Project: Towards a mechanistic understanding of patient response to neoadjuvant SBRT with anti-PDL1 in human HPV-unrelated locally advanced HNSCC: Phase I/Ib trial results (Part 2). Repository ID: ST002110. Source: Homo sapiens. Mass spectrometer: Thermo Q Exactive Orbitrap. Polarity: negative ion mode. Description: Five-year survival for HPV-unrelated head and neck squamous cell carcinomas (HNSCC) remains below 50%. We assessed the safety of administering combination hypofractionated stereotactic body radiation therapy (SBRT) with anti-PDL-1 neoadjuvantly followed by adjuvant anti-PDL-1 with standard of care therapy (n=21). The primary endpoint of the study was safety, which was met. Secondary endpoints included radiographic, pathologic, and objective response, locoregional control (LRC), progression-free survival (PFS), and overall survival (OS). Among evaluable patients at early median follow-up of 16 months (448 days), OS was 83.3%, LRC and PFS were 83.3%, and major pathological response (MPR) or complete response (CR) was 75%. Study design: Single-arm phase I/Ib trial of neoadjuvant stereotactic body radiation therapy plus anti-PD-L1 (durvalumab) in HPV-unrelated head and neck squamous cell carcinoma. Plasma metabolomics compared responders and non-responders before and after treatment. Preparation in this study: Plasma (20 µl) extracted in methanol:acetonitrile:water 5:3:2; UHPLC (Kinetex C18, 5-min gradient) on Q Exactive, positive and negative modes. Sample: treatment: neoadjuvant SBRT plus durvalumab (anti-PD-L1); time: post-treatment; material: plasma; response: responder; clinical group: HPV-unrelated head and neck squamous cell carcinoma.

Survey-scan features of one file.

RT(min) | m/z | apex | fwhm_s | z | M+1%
0.51 | 234.975 | 6.0e4 | 18 | - | -
0.51 | 235.973 | 5.6e4 | 19 | - | -
0.51 | 177.967 | 5.4e4 | 19 | - | -
0.51 | 221.957 | 4.1e4 | 17 | - | -
0.51 | 160.938 | 4.0e4 | 17 | - | -
0.51 | 207.941 | 3.5e4 | 17 | - | -
0.51 | 90.932 | 3.1e4 | 17 | - | -
0.51 | 220.959 | 3.0e4 | 17 | - | -
0.51 | 91.930 | 2.6e4 | 16 | - | -
0.51 | 166.923 | 2.6e4 | 25 | - | -
0.51 | 178.948 | 2.4e4 | 26 | - | -
0.51 | 192.928 | 2.3e4 | 9 | - | -
0.51 | 214.948 | 2.0e4 | 19 | - | -
0.51 | 176.959 | 1.4e4 | 19 | - | -
0.51 | 145.051 | 1.4e4 | 5 | - | -
0.51 | 89.924 | 1.3e4 | 15 | - | -
0.51 | 107.925 | 1.1e4 | 17 | - | -
0.51 | 208.939 | 1.1e4 | 17 | - | -
0.51 | 194.923 | 1.1e4 | 16 | - | -
0.51 | 176.949 | 1.1e4 | 17 | - | -
0.51 | 147.920 | 1.0e4 | 17 | - | -
0.51 | 92.928 | 1.0e4 | 14 | - | -
0.51 | 121.941 | 8.2e3 | 19 | - | -
0.51 | 102.932 | 7.3e3 | 15 | - | -
0.51 | 108.923 | 7.1e3 | 12 | - | -
0.51 | 197.903 | 6.8e3 | 18 | - | -
0.51 | 119.961 | 6.5e3 | 17 | - | -
0.51 | 130.058 | 6.2e3 | 10 | - | -
0.51 | 136.893 | 5.8e3 | 9 | - | -
0.51 | 142.995 | 5.0e3 | 4 | - | -
0.51 | 240.910 | 4.6e3 | 3 | - | -
0.51 | 134.972 | 4.6e3 | 3 | - | -
0.51 | 172.141 | 4.5e3 | 5 | - | -
0.52 | 106.927 | 1.8e4 | 13 | - | -
0.52 | 165.836 | 1.6e4 | 6 | - | -
0.52 | 148.918 | 1.3e4 | 17 | - | -
0.52 | 191.946 | 8.2e3 | 19 | - | -
0.52 | 118.927 | 7.7e3 | 5 | - | -
0.52 | 180.972 | 4.5e3 | 8 | - | -
0.54 | 368.984 | 1.6e5 | 1 | - | -
0.54 | 697.010 | 1.4e5 | 1 | - | -
0.54 | 695.013 | 9.2e4 | 1 | - | -
0.54 | 281.035 | 1.8e4 | 2 | - | -
0.55 | 503.035 | 1.7e5 | 2 | 2 | 42
0.55 | 345.995 | 1.2e5 | 2 | - | -
0.56 | 969.130 | 1.5e5 | 3 | - | -
0.56 | 605.155 | 7.7e4 | 2 | - | -
0.56 | 970.130 | 1.8e5 | 3 | 1 | 59
0.56 | 224.072 | 1.3e5 | 3 | - | -
0.56 | 195.561 | 1.2e5 | 4 | - | -
0.56 | 311.019 | 1.2e5 | 4 | - | -
0.56 | 90.008 | 1.1e5 | 1 | - | -
0.56 | 931.184 | 8.5e4 | 2 | - | -
0.56 | 627.090 | 8.1e4 | 2 | - | -
0.56 | 449.152 | 7.5e4 | 2 | - | -
0.57 | 171.498 | 9.4e4 | 4 | - | -
0.57 | 392.131 | 8.3e4 | 2 | - | -
0.57 | 263.009 | 7.3e4 | 3 | - | -
0.57 | 176.000 | 1.8e5 | 1 | - | -
0.57 | 581.158 | 1.4e5 | 3 | - | -
0.57 | 274.076 | 1.3e5 | 3 | - | -
0.57 | 246.085 | 1.1e5 | 3 | - | -
0.57 | 304.000 | 9.4e4 | 2 | - | -
0.57 | 244.001 | 8.7e4 | 3 | - | -
0.57 | 94.039 | 7.7e4 | 3 | - | -
0.57 | 619.104 | 5.9e4 | 4 | - | -
0.57 | 175.043 | 4.6e4 | 1 | - | -
0.58 | 264.952 | 1.0e5 | 3 | - | -
0.58 | 291.494 | 1.7e5 | 2 | - | -
0.58 | 130.031 | 1.7e5 | 3 | - | -
0.58 | 290.669 | 1.6e5 | 3 | - | -
0.58 | 332.027 | 1.6e5 | 3 | - | -
0.58 | 897.232 | 1.4e5 | 2 | 1 | 49
0.58 | 214.003 | 1.4e5 | 3 | - | -
0.58 | 495.050 | 1.3e5 | 4 | - | -
0.58 | 239.034 | 1.3e5 | 3 | - | -
0.58 | 226.974 | 1.2e5 | 3 | - | -
0.58 | 97.958 | 1.2e5 | 3 | - | -
0.58 | 183.991 | 9.3e4 | 3 | - | -
0.58 | 919.203 | 7.7e4 | 2 | - | -
0.58 | 88.036 | 7.1e4 | 2 | - | -
0.59 | 169.975 | 1.8e5 | 3 | - | -
0.59 | 217.015 | 1.7e5 | 3 | - | -
0.59 | 283.042 | 1.5e5 | 2 | - | -
0.59 | 87.030 | 1.5e5 | 3 | - | -
0.59 | 172.008 | 1.5e5 | 2 | - | -
0.59 | 189.087 | 1.4e5 | 3 | - | -
0.59 | 175.993 | 1.4e5 | 4 | - | -
0.59 | 288.026 | 1.3e5 | 3 | - | -
0.59 | 311.037 | 1.3e5 | 2 | - | -
0.59 | 345.025 | 1.2e5 | 3 | - | -
0.59 | 129.066 | 1.2e5 | 3 | - | -
0.59 | 224.065 | 1.1e5 | 2 | - | -
0.59 | 98.963 | 9.8e4 | 3 | - | -
0.59 | 140.001 | 8.5e4 | 3 | - | -
0.59 | 77.296 | 7.9e4 | 3 | - | -
0.59 | 159.968 | 7.7e4 | 3 | - | -
0.59 | 328.023 | 7.5e4 | 2 | - | -
0.59 | 141.981 | 7.0e4 | 3 | - | -
0.59 | 169.061 | 7.0e4 | 3 | - | -
0.59 | 101.549 | 6.8e4 | 3 | - | -
0.59 | 205.035 | 6.1e4 | 3 | - | -
0.59 | 240.990 | 1.5e5 | 3 | - | -
0.59 | 953.159 | 1.5e5 | 3 | - | -
0.59 | 356.992 | 1.5e5 | 4 | - | -
0.59 | 160.024 | 1.3e5 | 4 | - | -
0.59 | 201.979 | 1.1e5 | 3 | - | -
0.59 | 255.047 | 1.0e5 | 3 | - | -
0.59 | 231.062 | 1.0e5 | 5 | - | -
0.59 | 211.003 | 8.7e4 | 3 | - | -
0.59 | 659.569 | 8.6e4 | 3 | - | -
0.59 | 361.020 | 8.1e4 | 4 | - | -
0.59 | 176.992 | 8.1e4 | 3 | - | -
0.59 | 505.987 | 7.9e4 | 3 | - | -
0.59 | 478.071 | 7.3e4 | 2 | - | -
0.60 | 477.075 | 1.7e5 | 2 | - | -
0.60 | 197.000 | 1.5e5 | 2 | - | -
0.60 | 321.042 | 1.4e5 | 2 | - | -
0.60 | 290.100 | 1.4e5 | 3 | - | -
0.60 | 160.976 | 1.2e5 | 3 | - | -
0.60 | 185.971 | 1.1e5 | 3 | - | -
0.60 | 211.987 | 9.7e4 | 3 | - | -
0.60 | 184.999 | 7.8e4 | 3 | - | -
0.60 | 125.985 | 6.2e4 | 4 | - | -
0.60 | 216.019 | 5.8e4 | 3 | - | -
0.60 | 176.001 | 1.5e5 | 1 | - | -
0.60 | 625.113 | 1.4e5 | 3 | - | -
0.60 | 337.020 | 1.2e5 | 4 | - | -
0.60 | 175.043 | 8.3e4 | 1 | - | -
0.60 | 651.580 | 8.2e4 | 2 | - | -
0.60 | 627.112 | 8.2e4 | 2 | - | -
0.60 | 504.034 | 7.9e4 | 2 | - | -
0.60 | 240.829 | 5.5e4 | 1 | - | -
0.60 | 98.034 | 4.8e4 | 2 | - | -
0.61 | 545.105 | 1.2e5 | 2 | - | -
0.61 | 663.060 | 1.2e5 | 3 | - | -
0.61 | 521.056 | 1.2e5 | 2 | - | -
0.61 | 462.068 | 1.3e5 | 1 | - | -
0.61 | 679.037 | 1.1e5 | 2 | - | -
0.61 | 741.065 | 1.0e5 | 2 | - | -
0.61 | 108.019 | 9.4e4 | 5 | - | -
0.62 | 229.082 | 1.2e5 | 5 | - | -
0.62 | 115.002 | 1.1e5 | 3 | - | -
0.62 | 88.986 | 1.1e5 | 2 | - | -
0.62 | 140.045 | 9.1e4 | 4 | - | -
0.63 | 102.055 | 1.7e5 | 1 | - | -
0.63 | 160.841 | 1.7e5 | 2 | - | -
0.63 | 122.035 | 1.6e5 | 4 | - | -
0.63 | 111.019 | 1.6e5 | 5 | - | -
0.63 | 185.056 | 1.5e5 | 1 | - | -
0.63 | 217.082 | 1.4e5 | 4 | - | -
0.63 | 160.060 | 1.3e5 | 1 | - | -
0.63 | 162.838 | 1.2e5 | 1 | - | -
0.63 | 102.018 | 1.2e5 | 4 | - | -
0.63 | 152.045 | 1.0e5 | 5 | - | -
0.63 | 112.039 | 8.4e4 | 1 | - | -
0.63 | 200.836 | 7.1e4 | 2 | - | -
0.64 | 138.920 | 1.1e5 | 1 | - | -
0.64 | 250.860 | 9.2e4 | 2 | - | -
0.64 | 294.824 | 1.4e5 | 1 | - | -
0.64 | 195.810 | 1.3e5 | 1 | - | -
0.65 | 84.008 | 1.7e5 | 3 | - | -
0.65 | 103.951 | 1.6e5 | 2 | - | -
0.66 | 69.008 | 1.8e5 | 9 | - | -
0.66 | 307.002 | 1.8e5 | 1 | - | -
0.66 | 485.023 | 1.6e5 | 1 | - | -
0.66 | 296.952 | 1.6e5 | 1 | - | -
0.66 | 336.947 | 1.5e5 | 1 | - | -
0.66 | 176.009 | 1.5e5 | 1 | - | -
0.66 | 389.005 | 1.4e5 | 1 | - | -
0.66 | 499.040 | 1.3e5 | 1 | - | -
0.66 | 282.937 | 1.3e5 | 2 | - | -
0.66 | 432.966 | 1.1e5 | 2 | - | -
0.66 | 134.035 | 1.1e5 | 5 | - | -
0.66 | 402.938 | 9.5e4 | 2 | - | -
0.66 | 187.001 | 9.5e4 | 1 | - | -
0.66 | 148.050 | 6.4e4 | 1 | - | -
0.66 | 325.125 | 1.8e5 | 1 | - | -
0.66 | 164.956 | 1.7e5 | 2 | - | -
0.66 | 295.052 | 1.6e5 | 1 | - | -
0.66 | 498.956 | 1.5e5 | 2 | - | -
0.66 | 271.006 | 1.5e5 | 1 | - | -
0.66 | 377.055 | 1.4e5 | 1 | - | -
0.66 | 594.975 | 1.4e5 | 1 | - | -
0.66 | 350.924 | 1.1e5 | 4 | - | -
0.66 | 580.959 | 1.0e5 | 1 | - | -
0.66 | 338.993 | 1.0e5 | 1 | - | -
0.66 | 676.978 | 1.0e5 | 1 | - | -
0.66 | 366.937 | 1.0e5 | 2 | - | -
0.66 | 514.930 | 9.4e4 | 4 | - | -
0.66 | 610.949 | 8.7e4 | 2 | - | -
0.66 | 252.046 | 8.7e4 | 2 | - | -
0.66 | 320.034 | 8.7e4 | 2 | - | -
0.66 | 277.033 | 7.8e4 | 1 | - | -
0.66 | 402.037 | 7.2e4 | 2 | - | -
0.66 | 662.962 | 6.6e4 | 2 | - | -
0.66 | 433.012 | 6.4e4 | 3 | - | -
0.67 | 261.059 | 1.5e5 | 1 | - | -
0.67 | 153.017 | 1.3e5 | 3 | - | -
0.67 | 125.023 | 1.1e5 | 2 | - | -
